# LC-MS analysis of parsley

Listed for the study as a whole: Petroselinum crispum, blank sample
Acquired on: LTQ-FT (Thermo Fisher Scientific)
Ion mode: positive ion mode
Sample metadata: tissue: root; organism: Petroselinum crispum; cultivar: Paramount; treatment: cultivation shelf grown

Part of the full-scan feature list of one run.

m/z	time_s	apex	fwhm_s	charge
407.0812	1655	3.4e4	27	-
613.1167	1655	2.3e4	16	-
525.0527	1655	1.7e4	16	-
493.1155	1655	1.6e4	24	-
471.1335	1659	1.0e5	27	1
636.2131	1659	4.2e4	22	-
330.9980	1659	3.8e4	62	-
277.0916	1659	2.1e4	25	-
303.1067	1659	1.2e4	24	-
562.0728	1659	1.1e4	74	-
842.3108	1662	1.6e5	20	1
320.1335	1662	4.6e4	28	-
674.2875	1662	3.6e4	19	1
256.0699	1662	1.1e4	23	-
400.2171	1664	1.7e5	23	1
480.1718	1664	3.4e4	20	-
302.0446	1664	2.6e4	62	-
261.0182	1664	2.5e4	50	-
436.3416	1664	1.9e4	172	-
843.1024	1664	1.6e4	24	-
393.1161	1667	8.4e4	23	-
355.1594	1667	7.4e4	19	-
615.1698	1667	6.5e4	23	-
377.1409	1667	5.3e4	23	-
382.2068	1667	4.7e4	15	-
487.2016	1667	4.0e4	15	-
486.2541	1667	2.9e4	15	-
762.2174	1667	2.6e4	16	-
484.2029	1667	2.0e4	15	-
296.1053	1667	1.5e4	19	-
528.1085	1667	1.5e4	16	-
515.7620	1670	1.1e5	16	2
666.2802	1670	1.1e5	16	1
561.1970	1670	1.8e4	54	-
453.0594	1670	1.2e4	35	-
457.1573	1670	1.2e4	15	-
411.1125	1674	1.1e5	14	-
338.6855	1674	6.3e4	26	2
622.2310	1674	2.2e4	19	-
480.4920	1674	1.4e4	34	-
432.2094	1677	1.8e4	20	-
746.2795	1681	9.3e4	19	-
177.0544	1681	6.8e4	19	-
305.1853	1681	4.1e4	19	-
234.1120	1681	3.7e4	23	-
442.1006	1681	2.9e4	25	-
964.8284	1681	2.7e4	71	-
606.2205	1681	1.6e4	19	-
692.8377	1689	6.6e4	31	2
402.1956	1689	2.8e4	48	-
425.0918	1693	1.4e5	17	1
355.1595	1693	1.2e5	17	1
393.1152	1693	1.1e5	17	1
487.2017	1693	9.2e4	12	-
471.1323	1693	8.6e4	17	-
731.2944	1693	8.6e4	17	-
747.2682	1693	7.6e4	24	-
377.1413	1693	7.3e4	17	-
527.1052	1693	6.6e4	24	1
486.2540	1693	5.2e4	17	-
259.0811	1693	4.0e4	20	-
408.0704	1693	3.7e4	20	-
265.0915	1693	3.5e4	9	-
526.0971	1693	3.5e4	24	-
223.1174	1693	3.4e4	14	-
374.1327	1693	3.4e4	14	-
851.2962	1693	3.3e4	20	-
733.2653	1693	2.9e4	12	-
453.1212	1693	2.8e4	9	-
484.2027	1693	2.8e4	14	-
709.3093	1693	2.6e4	12	-
407.0810	1693	2.5e4	12	-
382.1195	1693	2.4e4	12	-
277.0918	1693	2.0e4	24	-
748.6448	1693	1.8e4	34	-
501.2278	1693	1.7e4	42	-
455.0845	1693	1.6e4	37	-
874.3910	1696	7.3e4	12	1
402.1979	1696	3.8e4	34	-
614.3297	1696	3.7e4	43	-
517.7169	1696	2.5e4	59	-
409.0771	1696	1.9e4	17	-
497.1450	1696	1.8e4	24	-
843.0925	1696	1.7e4	46	-
520.7154	1696	1.5e4	59	-
636.2126	1698	7.9e4	16	1
674.2850	1698	4.9e4	12	-
430.2313	1698	1.2e4	16	-
320.1337	1701	6.5e4	15	-
550.2486	1701	3.3e4	34	-
303.1073	1701	2.0e4	9	-
230.0238	1701	1.2e4	65	-
468.1854	1705	1.3e5	12	-
490.2116	1705	9.7e4	23	1
638.2641	1705	9.1e4	12	-
473.1859	1705	5.8e4	16	-
600.2275	1707	7.7e4	14	-
452.1756	1707	4.4e4	20	-
517.2200	1707	1.1e4	19	-
305.1853	1715	1.5e5	18	-
